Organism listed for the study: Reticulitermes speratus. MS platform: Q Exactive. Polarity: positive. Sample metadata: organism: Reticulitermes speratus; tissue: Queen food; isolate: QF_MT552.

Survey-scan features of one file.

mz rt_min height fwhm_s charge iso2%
299.913 4.60 4.7e4 10 - -
325.920 4.60 4.3e4 24 - -
304.263 4.64 2.5e5 65 - -
230.248 4.64 6.6e4 12 - -
478.301 4.67 4.3e4 31 - -
446.291 4.70 5.0e4 86 - -
432.223 4.70 4.7e4 60 - -
233.034 4.70 4.7e4 48 - -
452.873 4.70 4.5e4 74 - -
315.180 4.73 4.7e4 118 - -
404.192 4.76 4.8e4 32 - -
316.284 4.76 4.6e4 10 - -
508.275 4.79 5.5e4 100 - -
259.966 4.79 5.1e4 116 - -
594.161 4.86 6.0e4 10 - -
304.292 4.89 4.1e4 10 - -
288.253 4.93 1.3e5 10 - -
279.094 4.93 8.4e4 129 - -
314.269 4.93 4.9e4 12 - -
287.205 4.99 8.5e4 48 - -
401.262 5.02 7.7e4 63 2 -
272.997 5.02 5.9e4 104 - -
304.307 5.06 1.6e5 66 - -
580.333 5.06 4.4e4 32 - -
304.927 5.09 6.5e4 28 - -
404.816 5.13 2.6e5 12 - -
318.943 5.13 1.6e5 14 - -
331.974 5.13 1.2e5 11 - -
373.191 5.13 9.6e4 9 - -
354.160 5.13 5.6e4 9 - -
280.248 5.13 5.2e4 14 - -
300.921 5.13 4.3e4 40 - -
296.965 5.13 4.3e4 18 - -
406.817 5.20 4.3e4 24 - -
288.253 5.23 1.6e5 10 - -
332.279 5.23 1.5e5 12 - -
287.238 5.23 8.7e4 72 - -
385.317 5.23 6.1e4 10 - -
304.303 5.26 9.8e4 12 - -
510.291 5.26 5.5e4 79 - -
